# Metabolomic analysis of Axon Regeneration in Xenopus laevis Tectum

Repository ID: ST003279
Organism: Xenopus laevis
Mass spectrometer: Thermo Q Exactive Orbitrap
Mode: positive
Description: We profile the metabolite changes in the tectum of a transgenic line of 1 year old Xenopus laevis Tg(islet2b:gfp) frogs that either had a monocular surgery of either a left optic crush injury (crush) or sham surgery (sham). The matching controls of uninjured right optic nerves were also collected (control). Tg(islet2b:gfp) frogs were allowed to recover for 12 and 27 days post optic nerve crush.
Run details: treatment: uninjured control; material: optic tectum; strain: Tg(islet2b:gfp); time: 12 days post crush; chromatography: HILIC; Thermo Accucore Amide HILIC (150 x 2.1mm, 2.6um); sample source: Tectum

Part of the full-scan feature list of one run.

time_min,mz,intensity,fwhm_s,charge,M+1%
0.12,304.299,1.3e6,6,-,-
0.13,104.107,1.6e6,6,-,-
0.22,284.330,1.9e7,4,1,20
0.22,104.107,1.7e7,5,1,0
0.22,74.097,6.1e6,5,1,5
0.22,86.097,4.8e6,5,1,5
0.22,332.330,2.6e6,4,1,23
0.22,304.299,2.2e6,4,1,21
0.22,256.299,1.4e6,5,1,18
0.22,298.310,1.1e6,4,1,18
0.22,88.112,1.1e6,5,1,6
0.22,146.117,9.9e5,4,1,8
0.22,105.111,9.4e5,5,1,4
0.22,167.154,8.7e5,4,1,11
0.22,344.227,8.3e5,5,1,15
0.22,105.042,7.7e5,5,1,4
0.22,300.201,7.4e5,5,1,11
0.22,352.181,6.9e5,4,1,21
0.22,279.093,6.9e5,4,1,20
0.22,532.383,6.7e5,5,1,28
0.22,388.253,6.7e5,5,1,17
0.22,113.107,6.2e5,4,1,6
0.22,566.344,6.1e5,5,1,32
0.22,610.370,6.0e5,5,1,36
0.22,576.409,5.7e5,6,1,38
0.22,360.361,5.5e5,5,1,23
0.22,282.315,5.4e5,4,1,20
0.22,83.061,5.4e5,5,1,4
0.38,284.330,8.0e6,8,-,-
0.41,146.117,6.6e5,5,1,7
0.57,86.097,1.0e6,6,-,-
0.62,284.330,1.5e7,6,1,20
0.62,332.330,2.0e6,6,1,25
0.62,304.299,1.8e6,6,1,22
0.62,256.299,1.3e6,6,1,18
0.62,279.093,1.1e6,4,1,18
0.62,298.310,1.0e6,5,1,20
0.62,146.117,7.9e5,5,1,6
0.62,352.181,7.6e5,4,1,21
0.62,344.227,6.7e5,6,1,13
0.62,113.107,6.5e5,5,1,6
0.62,300.201,6.1e5,6,1,13
0.62,167.154,5.4e5,5,1,8
0.62,388.253,5.4e5,6,1,17
0.64,104.107,2.3e7,7,1,0
0.64,74.097,7.9e6,5,1,4
0.64,88.112,1.4e6,4,1,5
0.64,105.042,1.4e6,5,1,4
0.64,105.111,1.2e6,4,-,-
0.64,83.061,7.3e5,4,-,-
0.66,104.107,1.4e7,4,1,0
0.66,86.097,3.9e6,5,1,9
0.74,104.107,1.7e7,4,-,-
0.74,284.330,1.3e7,6,1,20
0.74,74.097,3.7e6,4,1,5
0.74,86.097,3.6e6,4,-,-
0.74,332.330,2.1e6,6,1,24
0.74,304.299,1.9e6,6,1,21
0.74,298.310,1.2e6,7,1,20
0.74,256.299,1.1e6,7,1,20
0.74,146.117,1.0e6,7,1,7
0.74,113.107,8.0e5,7,1,6
0.74,167.154,7.1e5,7,1,10
0.74,279.093,6.9e5,4,1,23
0.74,305.156,6.4e5,6,1,15
0.74,300.325,5.5e5,7,1,18
0.80,102.092,5.0e6,4,1,5
0.80,105.042,2.8e6,7,1,4
0.80,205.079,1.9e6,8,-,-
0.80,88.112,1.7e6,4,1,6
0.80,105.111,1.5e6,7,1,4
0.80,83.061,1.3e6,7,1,4
0.80,79.990,6.6e5,7,-,-
0.87,460.268,9.1e5,4,1,27
0.87,393.285,7.6e5,9,1,20
0.87,432.237,7.5e5,4,1,27
0.87,421.316,6.1e5,4,1,25
0.87,299.120,5.5e5,7,1,15
0.88,104.107,1.6e6,6,-,-
0.92,104.107,5.0e6,4,-,-
1.08,104.107,7.8e6,4,1,5
1.08,205.079,2.6e6,4,-,-
1.08,86.097,1.8e6,4,1,5
1.08,105.042,1.1e6,4,1,4
1.08,102.091,1.1e6,4,1,5
1.23,104.107,1.1e7,4,1,6
1.23,205.079,2.9e6,5,1,11
1.23,74.097,2.0e6,4,-,-
1.23,133.076,1.1e6,7,1,8
1.25,104.107,1.2e7,3,1,5
1.25,284.330,9.1e6,5,1,20
1.25,105.042,1.6e6,4,1,4
1.25,332.330,1.4e6,5,1,24
1.25,304.299,1.3e6,5,1,22
1.25,305.156,1.2e6,4,1,13
1.25,83.061,1.0e6,4,-,-
1.25,261.130,9.5e5,5,1,11
1.25,256.299,7.5e5,5,1,18
1.25,298.309,7.2e5,5,1,22
1.25,88.112,5.9e5,3,-,-
1.30,104.107,1.8e6,6,-,-
1.34,74.097,9.9e5,8,-,-
1.48,104.107,3.1e6,7,-,-
1.55,86.097,3.6e6,3,1,9
1.55,300.201,2.5e6,5,1,13
1.55,102.091,2.5e6,3,1,8
1.55,212.149,5.6e5,5,1,9
1.56,284.330,1.4e7,6,1,20
1.56,83.061,4.0e6,5,1,4
1.56,388.253,3.5e6,5,1,17
1.56,432.279,3.2e6,6,1,20
1.56,344.227,3.2e6,5,1,15
1.56,205.079,2.9e6,5,1,12
1.56,105.042,2.6e6,5,1,4
1.56,316.211,2.3e6,5,1,17
1.56,332.330,2.0e6,6,1,24
1.56,304.299,1.7e6,6,1,23
1.56,105.111,1.7e6,4,1,3
1.56,256.175,1.5e6,5,1,11
1.56,279.092,1.4e6,5,1,18
1.56,88.112,1.3e6,4,-,-
1.56,256.299,1.2e6,5,1,17
1.56,305.156,1.2e6,5,1,14
1.56,133.076,1.1e6,5,1,8
1.56,298.310,1.1e6,6,1,21
1.56,349.182,1.0e6,5,1,14
1.56,100.112,1.0e6,4,1,5
1.56,393.208,1.0e6,6,1,15
1.56,146.117,9.2e5,5,1,6
1.56,113.107,8.6e5,4,1,7
1.56,261.130,8.2e5,5,1,10
1.56,453.208,8.1e5,6,1,19
1.56,409.182,8.0e5,6,1,17
1.56,79.990,7.7e5,5,-,-
1.56,365.156,7.5e5,6,1,16
1.56,437.234,7.1e5,6,1,24
1.56,95.061,7.0e5,4,1,6
1.56,81.045,5.8e5,4,-,-
1.56,167.154,5.7e5,4,1,10
1.56,497.234,5.4e5,5,1,17
1.58,104.107,1.7e7,3,1,0
1.58,87.092,6.2e5,5,-,-
1.67,83.061,3.7e6,4,-,-
1.70,86.097,2.0e6,4,-,-
1.72,104.107,4.7e6,3,-,-
1.72,83.061,3.3e6,6,-,-
1.74,83.061,5.8e6,6,-,-
1.74,123.079,7.1e5,7,-,-
1.81,95.061,3.9e6,3,-,-
1.81,205.079,2.8e6,3,-,-
1.83,83.061,7.6e7,3,1,4
1.83,74.097,1.2e7,6,-,-
1.83,81.045,1.0e7,3,-,-
1.83,82.053,3.6e6,4,1,9
1.84,83.061,6.5e7,5,1,5
1.84,104.107,9.7e6,9,-,-
1.84,146.117,1.1e6,6,-,-
1.84,212.148,1.0e6,8,-,-
1.84,305.156,7.8e5,6,-,-
1.84,261.130,6.0e5,6,-,-
1.84,167.154,5.5e5,6,-,-
1.88,81.045,1.1e7,5,-,-
1.90,83.061,8.6e7,5,-,-
1.90,74.097,8.9e6,8,-,-
1.90,82.053,5.2e6,10,-,-
1.90,96.064,5.8e5,7,-,-
1.91,136.061,2.8e6,3,-,-
1.95,81.045,1.3e7,10,-,-
1.97,83.061,1.0e8,12,-,-
1.97,74.097,1.3e7,8,-,-
1.97,360.361,9.5e6,6,-,-
1.97,337.239,9.5e6,6,1,9
1.97,316.211,6.0e6,8,1,17
1.97,205.079,4.4e6,7,1,12
1.97,564.357,2.7e6,6,1,23
1.97,520.331,2.7e6,5,1,24
1.97,476.305,2.2e6,5,1,21
1.97,432.279,2.2e6,5,1,19
1.97,388.253,2.1e6,6,1,18
1.97,344.227,2.0e6,7,1,13
1.97,300.201,1.9e6,7,1,14
1.97,133.076,1.3e6,22,1,10
1.97,212.148,1.1e6,5,-,-
1.97,198.097,9.0e5,15,1,6
1.97,460.267,7.4e5,6,1,29
1.97,180.058,6.8e5,9,1,12
1.97,146.117,6.4e5,6,-,-
1.97,268.211,5.4e5,48,-,-
1.98,152.081,6.7e5,26,1,11
2.04,91.113,8.0e5,24,-,-
2.04,90.092,6.0e5,50,-,-
2.05,83.061,8.5e7,5,-,-
2.05,81.045,1.3e7,5,-,-
2.07,83.061,7.7e7,4,-,-
2.07,95.061,9.4e6,6,-,-
2.09,74.097,1.4e7,12,-,-
2.09,146.117,1.1e6,4,-,-
2.11,83.061,8.3e7,4,-,-
2.12,72.081,5.8e5,30,1,7
2.14,82.053,5.1e6,19,-,-
